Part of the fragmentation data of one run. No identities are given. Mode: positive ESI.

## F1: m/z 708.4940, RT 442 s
708.4937/1.000
706.4731/0.018
705.4733/0.042
367.1399/0.033
366.1393/0.084
365.1354/0.428
184.0709/0.045

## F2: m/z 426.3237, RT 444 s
424.2230/0.176
424.1750/0.190
407.3312/0.219
324.3305/0.308
239.1477/0.202
187.0549/0.202
177.1096/1.000
164.1051/0.229
133.0889/0.250
89.0579/0.192

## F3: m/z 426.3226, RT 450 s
424.1770/0.799
423.1752/0.279
415.2584/0.311
324.3242/0.279
302.1432/0.502
265.1576/0.326
221.1453/0.239
177.1108/0.949
133.0847/1.000
89.0579/0.463

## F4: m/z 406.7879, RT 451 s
393.2124/0.725
384.2680/0.702
333.1827/0.537
277.0922/0.624
241.2144/1.000
181.0655/0.573
177.1127/0.881
171.1212/0.546
134.0907/0.555
133.0858/0.982

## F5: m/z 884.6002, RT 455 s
884.6005/1.000
881.6501/0.046
880.6469/0.078
864.6331/0.046
587.3760/0.037
545.2610/0.052
319.2263/0.070
276.1127/0.037
177.1115/0.080
133.0884/0.066

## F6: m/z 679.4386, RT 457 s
679.4374/0.904
677.4619/0.337
635.4058/0.046
366.1390/0.165
365.1353/1.000
355.2817/0.096
338.1070/0.139
337.1040/0.450
206.1006/0.049
184.0717/0.038

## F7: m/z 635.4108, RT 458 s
635.4100/1.000
633.4218/0.440
633.2283/0.024
591.3853/0.025
547.3555/0.031
365.1314/0.022
355.2800/0.033
338.1065/0.094
337.1022/0.239
330.2153/0.025

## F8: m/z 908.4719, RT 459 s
908.4713/0.249
875.4369/0.202
874.4346/0.693
873.4371/0.799
871.4180/0.204
856.4280/0.468
855.4219/1.000
853.3983/0.206
838.4219/0.519
837.4096/0.642

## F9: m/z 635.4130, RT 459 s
635.4116/1.000
633.4163/0.736
632.4245/0.119
591.3726/0.053
438.3482/0.035
374.2317/0.028
355.2734/0.040
338.1114/0.052
337.1041/0.282
311.2538/0.030

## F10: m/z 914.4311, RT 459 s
914.4310/1.000
912.4188/0.284
911.4127/0.405
876.4409/0.036
858.4323/0.067
839.4330/0.062
764.4658/0.037
671.3766/0.044
525.4948/0.047
301.1705/0.042

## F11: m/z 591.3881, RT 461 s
591.3876/1.000
589.4172/0.562
589.4002/0.542
547.3516/0.042
412.3401/0.036
411.3621/0.037
289.2090/0.033
174.0709/0.027
163.0822/0.029
131.0640/0.029

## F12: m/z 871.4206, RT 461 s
871.4260/0.186
855.4218/0.179
854.4079/0.434
853.4822/0.129
853.4068/0.708
837.3986/0.208
836.4012/0.602
835.3951/1.000
557.2667/0.160
279.1367/0.323

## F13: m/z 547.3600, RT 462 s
547.3582/0.931
545.3679/1.000
503.3213/0.044
490.2010/0.043
396.2446/0.047
338.1069/0.055
337.1071/0.195
304.1931/0.043
266.0933/0.043
233.0779/0.048

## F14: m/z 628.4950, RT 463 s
611.4772/0.092
339.1042/0.084
338.1078/0.522
337.1046/1.000
325.2009/0.242
312.2553/0.145
311.2516/0.193
239.1451/0.075
177.1138/0.310
133.0842/0.278

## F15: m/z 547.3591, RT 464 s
547.3582/0.531
545.3649/1.000
503.3201/0.086
488.3534/0.053
487.3639/0.065
363.1641/0.044
337.1027/0.153
311.2498/0.028
233.0883/0.039
233.0688/0.028

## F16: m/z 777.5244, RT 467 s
447.2421/0.028
446.2327/0.157
445.2302/1.000
389.1698/0.035
357.2857/0.034
356.2841/0.224
355.2799/0.939
180.9900/0.029

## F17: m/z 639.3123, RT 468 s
637.4164/0.033
636.4249/0.096
339.1083/0.023
338.1076/0.159
337.1036/0.722
327.1980/0.030
326.1997/0.162
325.1978/1.000
269.1334/0.026

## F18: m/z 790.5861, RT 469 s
790.5873/0.137
605.5516/0.120
461.2043/0.129
446.2346/0.192
445.2303/1.000
227.2357/0.070
184.0747/0.304
177.1111/0.170
133.0859/0.290
89.0611/0.203

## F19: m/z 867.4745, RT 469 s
835.4051/0.168
719.4543/0.083
557.2594/0.092
446.2314/0.230
445.2303/1.000
355.2812/0.085
337.0976/0.180
277.1935/0.068
241.0910/0.064
191.1138/0.077

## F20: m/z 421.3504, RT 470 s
357.2401/0.039
198.9972/0.164
180.9891/1.000
162.9784/0.561
153.9963/0.039
152.9931/0.622
134.9827/0.146
109.1010/0.044
107.0864/0.039
89.0585/0.096

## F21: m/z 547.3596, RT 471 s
547.3611/0.435
545.4017/1.000
529.3737/0.042
488.3660/0.038
487.3601/0.057
442.1477/0.024
337.1035/0.180
261.1092/0.035
233.0725/0.034
104.0639/0.027

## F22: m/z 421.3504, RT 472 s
269.1191/0.060
199.0004/0.192
195.1218/0.053
180.9880/0.952
162.9786/0.400
152.9939/1.000
134.9831/0.205
133.1004/0.083
127.1096/0.049
98.9823/0.049

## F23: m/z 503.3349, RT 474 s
503.3345/0.340
501.3714/1.000
485.3223/0.057
459.2978/0.022
443.3322/0.074
413.3448/0.025
222.2267/0.021
164.9155/0.023
112.1249/0.027

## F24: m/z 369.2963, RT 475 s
369.2947/1.000
365.1474/0.072
236.9507/0.097
203.0851/0.108
161.1313/0.102
131.0021/0.092
119.0906/0.098
109.1001/0.094
107.0826/0.073
95.0834/0.075

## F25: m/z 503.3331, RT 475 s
503.3355/0.268
501.3724/1.000
485.3364/0.036
443.3348/0.055
440.3178/0.022
345.2322/0.022
133.1001/0.030

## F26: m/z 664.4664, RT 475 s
664.4694/1.000
595.2574/0.090
366.1417/0.203
365.1336/0.695
355.2860/0.209
337.0978/0.092
325.2197/0.096
325.1931/0.194
311.2529/0.196
243.8346/0.158

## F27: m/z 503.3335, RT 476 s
501.3737/1.000
486.3434/0.026
474.2669/0.029
444.3347/0.031
443.3365/0.041
395.1678/0.027
303.1482/0.034
230.1945/0.027
157.0982/0.035
123.0445/0.027

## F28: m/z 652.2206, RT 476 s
649.4185/0.024
649.1951/0.032
366.1340/0.046
365.1334/0.123
339.1064/0.023
338.1049/0.189
337.1027/1.000
311.2535/0.021

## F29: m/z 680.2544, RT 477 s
678.4879/0.114
677.4785/0.199
369.2904/0.025
367.1396/0.033
366.1388/0.275
365.1347/1.000
355.2839/0.031
338.1068/0.101
337.1013/0.495
243.0993/0.034

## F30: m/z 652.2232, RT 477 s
365.1354/0.110
355.2826/0.054
338.1086/0.218
337.1032/1.000
337.0616/0.028
311.2536/0.030
149.0591/0.026

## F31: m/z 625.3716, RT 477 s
445.3694/0.092
427.3561/0.176
399.3641/0.082
381.3524/0.068
338.1045/0.247
337.1052/1.000
312.2547/0.088
311.2560/0.165
163.0745/0.123
133.0865/0.092

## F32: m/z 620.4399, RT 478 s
620.4442/1.000
618.4139/0.182
582.4078/0.118
366.1382/0.121
365.1379/0.471
337.1205/0.122
325.2010/0.146
313.2204/0.154
173.1209/0.118
173.0793/0.119

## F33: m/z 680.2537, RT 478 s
678.4825/0.192
677.4778/0.263
537.5064/0.022
366.1363/0.195
365.1339/1.000
355.2810/0.070
338.1083/0.060
337.1029/0.496
333.3089/0.036
151.0991/0.027

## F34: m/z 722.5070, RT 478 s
722.5116/1.000
719.5059/0.090
377.2637/0.104
366.1389/0.126
365.1345/0.273
355.2802/0.217
291.2107/0.081
184.0748/0.180
164.9236/0.092
142.9386/0.080

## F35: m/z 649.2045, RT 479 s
649.2059/0.153
647.4710/0.051
647.4135/0.042
365.1381/0.054
355.2850/0.025
338.1057/0.126
337.1042/1.000
163.0743/0.039
149.0625/0.049

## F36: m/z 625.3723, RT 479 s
410.3473/0.044
355.2761/0.050
338.1051/0.178
337.1028/1.000
311.2545/0.226
163.0744/0.070
159.1133/0.036
157.0968/0.035
133.0861/0.096
105.0330/0.057

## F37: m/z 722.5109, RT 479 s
722.5086/1.000
559.5129/0.080
542.4561/0.085
367.1444/0.080
366.1398/0.239
365.1326/0.428
355.2769/0.132
338.1078/0.082
337.1097/0.091
184.0726/0.146

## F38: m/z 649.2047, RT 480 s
649.2012/0.110
647.4714/0.056
647.4103/0.065
365.1348/0.089
361.2695/0.021
338.1086/0.183
337.1034/1.000
311.2547/0.024
163.0751/0.034
149.0594/0.049

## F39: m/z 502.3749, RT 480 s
502.3789/1.000
465.2702/0.042
443.3348/0.043
395.2969/0.042
340.3507/0.042
333.1994/0.044
253.2219/0.041
243.1059/0.057
167.0190/0.039
155.0861/0.040

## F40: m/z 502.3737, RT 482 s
502.3768/1.000
500.3649/0.056
444.3364/0.096
443.3391/0.052
320.1949/0.052
303.2128/0.048
193.1184/0.080
151.0401/0.060
149.0574/0.058
113.0581/0.061

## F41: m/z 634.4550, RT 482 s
634.4539/1.000
632.4193/0.410
631.4193/0.645
525.2446/0.066
347.2679/0.100
339.1218/0.075
338.1068/0.096
337.1108/0.095
311.2493/0.226
169.1230/0.077

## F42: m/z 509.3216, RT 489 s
509.3180/1.000
507.3163/0.149
491.3283/0.111
365.1385/0.090
337.0997/0.078
275.1570/0.058
265.1036/0.060
207.0941/0.057
163.1471/0.057
163.0971/0.057

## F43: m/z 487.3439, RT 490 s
485.3313/0.141
470.3352/0.324
469.3279/1.000
427.3162/0.092
424.3317/0.173
423.3219/0.386
381.3155/0.139
345.2059/0.109
340.2799/0.099
195.1008/0.122

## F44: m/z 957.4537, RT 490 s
957.4545/1.000
955.4947/0.079
955.4241/0.084
615.4201/0.093
559.2795/0.094
462.4839/0.088
395.3720/0.111
365.1295/0.159
364.8163/0.081
273.1430/0.079

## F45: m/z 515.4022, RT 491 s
513.3674/0.142
339.1101/0.116
307.2157/0.149
306.2180/0.241
305.2158/1.000
287.2038/0.183
269.1968/0.160
267.1606/0.142
203.0747/0.181
183.1410/0.115

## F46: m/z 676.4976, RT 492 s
366.1396/0.080
365.1345/1.000
361.2713/0.036
338.1076/0.099
337.1030/0.574
184.0735/0.143
163.0745/0.064

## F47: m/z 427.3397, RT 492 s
427.3383/1.000
367.2392/0.102
225.1630/0.119
197.0783/0.167
179.0721/0.093
175.1122/0.082
151.0750/0.158
135.1151/0.085
125.0961/0.105
109.0290/0.082

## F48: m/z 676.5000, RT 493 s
366.1368/0.111
365.2305/0.020
365.1357/1.000
338.1079/0.074
337.1020/0.543
221.1368/0.026
184.0723/0.105
163.0746/0.046
149.0589/0.031
89.0582/0.020

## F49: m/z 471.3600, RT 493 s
471.3652/1.000
454.4895/0.099
345.2382/0.111
323.2249/0.087
286.2851/0.119
177.0899/0.090
169.1249/0.090
163.1467/0.087
147.1164/0.102
107.0928/0.113

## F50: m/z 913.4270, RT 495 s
913.4283/1.000
911.4120/0.091
615.4124/0.057
615.2802/0.062
577.2919/0.131
576.2734/0.139
321.1402/0.075
320.1396/0.369
185.1011/0.062
107.0516/0.058

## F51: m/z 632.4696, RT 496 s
615.4490/0.453
613.4335/0.473
337.1004/0.885
333.2740/1.000
333.1665/0.370
303.1700/0.433
289.2469/0.690
163.0781/0.387
107.0725/0.358
89.0594/0.547

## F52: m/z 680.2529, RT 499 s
678.4785/0.037
677.4755/0.060
613.4039/0.030
366.1382/0.283
365.1345/1.000
339.1090/0.020
338.1066/0.062
337.1037/0.564
117.0949/0.025

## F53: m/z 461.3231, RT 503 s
461.3204/1.000
443.3505/0.084
397.3435/0.070
379.3344/0.084
239.1760/0.107
197.1299/0.098
161.0941/0.083
157.1005/0.072
153.0946/0.079
143.0859/0.082

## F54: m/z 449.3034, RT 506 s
449.2999/1.000
447.2801/0.084
446.2924/0.076
405.2961/0.132
305.2103/0.080
225.2012/0.106
163.1478/0.083
136.0746/0.094
133.0869/0.124
109.0981/0.087

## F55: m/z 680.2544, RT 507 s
615.4194/0.032
515.4113/0.021
514.4056/0.023
367.1364/0.028
366.1375/0.253
365.1342/1.000
338.1045/0.079
337.1035/0.405

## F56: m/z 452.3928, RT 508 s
437.3401/1.000
419.3233/0.269
261.2196/0.199
239.1532/0.313
213.1637/0.247
172.1236/0.213
151.0990/0.390
121.0997/0.219
121.0617/0.249
107.0838/0.193

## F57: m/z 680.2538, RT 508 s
515.4177/0.025
367.1418/0.022
366.1378/0.218
365.1356/1.000
338.1083/0.153
337.1026/0.541

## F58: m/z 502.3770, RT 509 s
502.3787/1.000
499.3574/0.206
485.3163/0.183
483.3314/0.122
337.2054/0.152
241.0309/0.131
215.1796/0.136
197.1835/0.131
135.0831/0.139
95.0508/0.117

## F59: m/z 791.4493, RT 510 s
789.4728/0.092
605.5490/0.079
479.3578/0.061
478.3341/0.147
477.3396/0.355
449.3023/0.195
365.1352/0.236
338.1096/0.185
337.1049/1.000
184.0720/0.248

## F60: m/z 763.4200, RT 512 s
760.5895/0.118
577.5137/0.115
467.3113/0.326
450.3045/0.360
449.3520/0.085
449.3013/1.000
365.1336/0.133
338.1072/0.091
337.1044/0.493
184.0742/0.287

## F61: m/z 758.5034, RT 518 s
758.5029/1.000
679.4467/0.077
447.2974/0.076
405.2740/0.065
337.0987/0.112
283.2610/0.448
185.0796/0.081
184.0724/0.837
164.9175/0.069
133.0839/0.080

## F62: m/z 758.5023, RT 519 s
758.5035/1.000
577.5115/0.056
554.8661/0.053
445.2334/0.145
337.2035/0.055
337.1043/0.095
283.2651/0.065
184.0719/0.876
155.1024/0.093
133.0847/0.073

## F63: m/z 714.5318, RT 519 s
712.5321/0.081
670.4881/0.079
575.5081/0.167
575.4254/0.081
401.2308/0.187
337.0991/0.139
284.2689/0.165
283.2613/1.000
272.2563/0.078
133.0854/0.120

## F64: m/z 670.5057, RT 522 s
668.4427/0.069
415.3452/0.106
366.1364/0.099
365.1361/0.204
337.1037/0.082
303.1178/0.111
284.2635/0.422
283.2616/1.000
149.0584/0.087
123.1148/0.098

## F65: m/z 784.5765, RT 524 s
784.5882/0.081
471.3332/0.060
365.1315/0.057
338.1033/0.064
337.1075/0.092
310.2776/0.136
309.2759/0.442
185.0751/0.064
184.0721/1.000
86.0963/0.058

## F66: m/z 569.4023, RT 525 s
569.4001/1.000
530.4788/0.093
361.2024/0.098
338.1050/0.150
285.1838/0.110
269.1396/0.106
191.0307/0.104
173.1272/0.115
163.1450/0.094
161.1297/0.117

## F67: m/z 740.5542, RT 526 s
738.6036/0.039
723.5132/0.049
556.4590/0.052
366.1345/0.047
338.1071/0.092
337.1071/0.052
310.2819/0.125
309.2777/1.000
226.9612/0.035
184.0742/0.157

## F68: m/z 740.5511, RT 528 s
737.4755/0.078
723.5091/0.078
556.4603/0.084
365.1375/0.077
353.3016/0.073
337.1086/0.188
311.2891/0.077
310.2837/0.094
309.2795/1.000
184.0724/0.303

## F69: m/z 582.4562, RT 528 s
580.3870/0.073
579.3962/0.066
337.1031/0.104
295.1280/0.059
284.2575/0.090
283.2601/1.000
267.1605/0.103
264.0012/0.066
255.1986/0.061
163.1166/0.059

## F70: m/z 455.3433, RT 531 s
408.3350/0.607
407.3297/0.696
282.2898/0.618
199.0954/0.854
197.1326/0.592
171.1037/0.518
135.0799/1.000
131.0825/0.539
117.0775/0.571
110.0294/0.597

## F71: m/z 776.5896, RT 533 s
774.5038/0.121
596.5120/0.099
465.2912/0.109
338.0891/0.111
337.1058/0.581
278.2473/0.144
186.0772/0.120
184.0742/1.000
127.1090/0.098
125.0014/0.105

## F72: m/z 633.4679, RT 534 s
633.4680/0.798
631.4509/1.000
630.4483/0.193
353.2291/0.111
337.2295/0.112
336.2186/0.105
335.2191/0.397
333.1668/0.066
321.2393/0.201
319.2224/0.307

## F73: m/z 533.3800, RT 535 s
533.3805/1.000
531.3301/0.890
493.3439/0.063
393.2107/0.064
335.2161/0.167
333.2046/0.127
293.0966/0.096
275.0849/0.146
220.0621/0.079
219.0585/0.542

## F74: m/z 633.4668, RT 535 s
633.4669/0.812
631.4529/1.000
630.4216/0.062
337.2313/0.190
337.2066/0.066
335.2208/0.243
333.2122/0.067
321.2411/0.099
320.2274/0.096
319.2210/0.422

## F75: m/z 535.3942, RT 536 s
535.3881/1.000
533.3836/0.407
494.3320/0.190
477.3468/0.184
335.2160/0.274
313.2740/0.117
283.2642/0.147
233.1139/0.099
195.0981/0.098
153.0988/0.106

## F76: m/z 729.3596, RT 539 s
727.4623/0.046
421.2928/0.040
417.2510/0.059
416.2463/0.177
415.2453/1.000
339.2932/0.048
338.1095/0.217
337.1027/0.934
199.1246/0.042
184.0735/0.044

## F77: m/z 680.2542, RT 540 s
678.4268/0.036
677.4697/0.041
677.4173/0.040
367.1370/0.065
366.1388/0.255
365.1342/1.000
338.1057/0.099
337.1058/0.517
243.1001/0.035
184.0726/0.127

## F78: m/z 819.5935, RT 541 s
819.5955/0.052
817.5349/0.063
505.3466/0.068
475.3401/0.046
424.3067/0.071
423.3072/0.341
422.2932/0.267
421.2911/1.000
337.1055/0.035
184.0724/0.060

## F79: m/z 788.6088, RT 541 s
788.6166/0.093
785.5347/0.064
477.3529/0.054
365.1350/0.065
338.1024/0.068
337.1043/0.173
185.0745/0.060
184.0724/1.000
146.9786/0.090
133.0832/0.069

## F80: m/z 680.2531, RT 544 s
678.4730/0.031
678.4371/0.025
677.4610/0.050
367.1414/0.034
366.1382/0.282
365.1336/1.000
338.1073/0.105
337.1037/0.629
199.1364/0.025
184.0719/0.132

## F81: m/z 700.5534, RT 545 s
697.5200/0.183
351.0640/0.123
339.2871/0.508
338.1064/0.153
337.2741/0.279
184.0731/1.000
184.0382/0.116
177.1126/0.237
133.0848/0.336
117.0911/0.142

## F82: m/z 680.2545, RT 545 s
366.1377/0.228
365.1349/1.000
338.1070/0.093
337.1031/0.446
199.1316/0.026
184.0702/0.042

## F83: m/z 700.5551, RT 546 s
700.5507/0.147
698.4617/0.141
563.3710/0.121
339.2907/0.172
337.2734/0.139
337.1042/0.295
241.1545/0.104
184.0728/1.000
163.0763/0.176
133.0864/0.280

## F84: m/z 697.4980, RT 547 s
683.5346/0.055
571.3918/0.067
447.2957/0.065
365.1342/0.082
338.1056/0.171
337.2764/0.059
337.1023/1.000
335.2202/0.056
191.1276/0.054
175.1328/0.091

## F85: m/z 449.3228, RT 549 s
449.3223/1.000
447.2985/0.087
393.1906/0.065
385.3527/0.063
375.2260/0.079
325.2540/0.062
319.1987/0.062
207.1176/0.065
147.1176/0.111
81.0711/0.063

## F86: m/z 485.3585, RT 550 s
485.3593/1.000
483.3560/0.072
483.3266/0.073
438.2927/0.083
429.3674/0.060
399.2788/0.081
350.3087/0.062
163.0725/0.063
147.1151/0.067
133.0955/0.085

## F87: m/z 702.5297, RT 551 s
543.4388/0.129
542.4385/0.136
541.4621/0.196
540.4591/0.492
339.2863/0.382
338.1105/0.180
337.2779/0.126
337.1033/0.731
233.1699/0.154
184.0720/1.000

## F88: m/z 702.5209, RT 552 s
702.5162/0.212
543.4432/0.137
542.4376/0.599
541.4623/0.347
540.4617/1.000
364.2595/0.107
339.2892/0.283
338.1091/0.113
337.0997/0.546
184.0728/0.773

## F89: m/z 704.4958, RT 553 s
702.5057/0.165
543.4451/0.232
542.4391/1.000
541.4598/0.290
540.4624/0.848
366.1391/0.142
365.1335/0.750
339.2881/0.165
337.1000/0.092
184.0717/0.783

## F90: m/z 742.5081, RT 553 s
742.5037/1.000
740.5294/0.144
429.2568/0.139
365.1351/0.173
337.1025/0.253
262.2677/0.127
241.1787/0.141
184.0724/0.911
149.0975/0.129
117.0925/0.151

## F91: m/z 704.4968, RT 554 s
702.5173/0.246
543.4396/0.172
542.4368/0.456
541.4675/0.200
540.4592/0.923
366.1346/0.164
365.1330/0.708
339.2870/0.271
337.1045/0.259
184.0722/1.000

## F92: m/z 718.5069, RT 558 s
715.4567/0.254
575.5081/0.201
556.4471/0.266
542.4406/0.139
365.1364/0.171
337.0988/0.200
184.0741/1.000
172.0985/0.137
154.0865/0.168
133.0974/0.153

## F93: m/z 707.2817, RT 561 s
705.4601/0.128
563.3809/0.070
505.3344/0.091
389.2507/0.076
367.1390/0.099
366.1383/0.242
365.1334/0.849
337.1053/0.072
185.0782/0.065
184.0728/1.000

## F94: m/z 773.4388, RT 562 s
770.5046/0.022
477.3220/0.025
461.3280/0.055
460.3253/0.377
459.3238/1.000
458.3094/0.025
365.1342/0.032
338.1086/0.041
337.1031/0.218
184.0716/0.152

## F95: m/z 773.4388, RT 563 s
461.3320/0.058
460.3248/0.384
459.3211/1.000
338.1069/0.055
337.1039/0.289
184.0706/0.037

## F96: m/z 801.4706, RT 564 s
799.5859/0.047
489.3501/0.025
461.3320/0.037
460.3279/0.300
459.3218/1.000
439.3547/0.029
366.1363/0.097
365.1344/0.499
337.1024/0.037
184.0716/0.080

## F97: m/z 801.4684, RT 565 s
799.5859/0.088
461.3264/0.070
460.3282/0.235
459.3215/1.000
366.1359/0.111
365.1337/0.424
338.1048/0.055
262.2494/0.059
184.0728/0.159
117.0966/0.054

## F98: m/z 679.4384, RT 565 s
679.4394/0.288
677.4223/0.052
505.3409/0.067
423.2054/0.028
421.2218/0.030
367.1427/0.052
366.1383/0.269
365.1345/1.000
338.1036/0.107
337.1028/0.471

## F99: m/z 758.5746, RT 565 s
756.5682/0.165
755.5718/0.206
561.5109/0.085
560.4993/0.183
542.5018/0.084
365.1390/0.099
337.0986/0.134
260.2347/0.252
243.2109/0.161
184.0730/1.000

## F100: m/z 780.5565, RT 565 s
780.5559/0.511
778.5342/0.186
777.5093/0.094
577.5164/0.079
506.3434/0.078
465.2305/0.084
463.3403/0.090
337.1054/0.425
239.1500/0.071
184.0713/1.000

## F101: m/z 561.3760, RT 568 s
561.3793/1.000
559.3895/0.089
503.2599/0.072
349.2677/0.054
255.2291/0.056
249.1088/0.183
249.0282/0.051
201.1650/0.056
119.0875/0.051
105.0689/0.051

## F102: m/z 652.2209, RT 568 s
649.4554/0.029
585.4080/0.023
379.3548/0.030
339.1069/0.058
338.1877/0.020
338.1080/0.206
337.1031/1.000
311.2931/0.225
283.1762/0.022

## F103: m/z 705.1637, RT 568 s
703.5190/0.236
702.5176/0.265
679.4642/0.240
621.4162/0.180
563.3743/0.204
366.1381/0.326
365.1331/1.000
337.1017/0.180
233.1762/0.209
184.0735/0.965

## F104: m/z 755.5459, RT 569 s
753.5511/1.000
722.5596/0.472
561.3641/0.442
560.5081/0.547
542.4874/0.427
505.3419/0.526
365.1349/0.560
337.1086/0.710
184.0783/0.491
175.1317/0.761

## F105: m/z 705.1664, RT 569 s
563.3781/0.187
505.3307/0.260
447.2898/0.219
366.1374/0.176
365.1334/1.000
339.2872/0.249
337.1040/0.176
233.1722/0.203
184.0730/0.629
175.1346/0.179

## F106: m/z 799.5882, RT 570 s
799.5900/1.000
797.5737/0.275
797.5362/0.199
619.5856/0.210
460.3328/0.157
459.3170/0.339
365.1345/0.496
337.1013/0.276
195.0033/0.140
184.0765/0.271

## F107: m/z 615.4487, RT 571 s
615.4428/1.000
613.4633/0.587
613.4199/0.097
425.3408/0.119
361.1904/0.087
311.2912/0.079
309.2873/0.097
261.2169/0.101
261.1282/0.182
133.0816/0.122

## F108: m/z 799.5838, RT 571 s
799.5900/1.000
797.5779/0.219
796.5717/0.277
780.6388/0.198
780.5544/0.245
618.5851/0.216
485.3553/0.268
459.3178/0.282
365.1310/0.310
184.0695/0.350

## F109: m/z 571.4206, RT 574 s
571.4160/1.000
569.4327/0.844
337.1032/0.133
317.1721/0.158
293.2097/0.101
291.1544/0.123
286.1789/0.110
217.1026/0.225
145.1024/0.117
136.1219/0.146

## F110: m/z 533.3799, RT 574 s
533.3837/1.000
531.3982/0.093
531.3594/0.098
403.2032/0.075
279.2330/0.075
275.1644/0.090
233.1145/0.088
231.1083/0.081
193.0849/0.089
143.1035/0.241

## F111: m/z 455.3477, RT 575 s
455.3482/1.000
371.1689/0.069
329.2368/0.105
191.1760/0.076
178.0830/0.067
175.1532/0.122
161.0490/0.066
137.1293/0.070
131.0912/0.071
109.0974/0.071

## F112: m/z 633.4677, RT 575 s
631.4434/1.000
475.3322/0.234
379.2038/0.306
377.1935/0.261
337.2294/0.508
335.2160/0.254
329.2400/0.797
319.2269/0.286
263.1254/0.285
191.0985/0.270

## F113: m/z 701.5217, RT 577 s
699.4632/0.248
505.3294/0.342
339.2885/0.464
291.2135/0.232
233.1730/1.000
184.0744/0.277
175.1306/0.607
157.1219/0.284
117.0894/0.303
115.0744/0.367

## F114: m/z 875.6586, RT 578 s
873.5875/0.090
451.3358/0.133
450.3199/0.295
449.3222/1.000
447.3250/0.115
441.3700/0.100
440.3554/0.254
439.3567/0.604
437.3291/0.072
309.2810/0.221

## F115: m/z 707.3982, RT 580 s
707.3962/0.866
653.3505/0.137
371.0934/0.139
366.1351/0.239
365.1360/1.000
338.1056/0.131
337.1039/0.334
315.0332/0.374
297.0226/0.277
184.0729/0.273

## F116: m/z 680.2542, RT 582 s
677.4492/0.028
621.4351/0.025
538.4950/0.032
367.1384/0.037
366.1394/0.233
365.1350/1.000
339.3229/0.027
338.1115/0.083
337.1045/0.549
260.2343/0.025

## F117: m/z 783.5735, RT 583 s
415.2693/0.027
414.2674/0.161
413.2651/0.587
395.3034/0.032
394.2986/0.200
393.2958/1.000
301.1444/0.020
184.0734/0.041

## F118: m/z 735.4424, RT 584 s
733.4972/0.045
599.4219/0.087
413.2631/0.459
366.1410/0.180
365.1349/1.000
337.0980/0.041
323.2577/0.039
301.1355/0.100
184.0728/0.163
149.1301/0.045

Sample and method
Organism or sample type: Homo sapiens
Instrument: maXis
Study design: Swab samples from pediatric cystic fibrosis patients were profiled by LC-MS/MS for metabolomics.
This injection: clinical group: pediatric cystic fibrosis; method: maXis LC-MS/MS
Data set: Pediatric CF samples
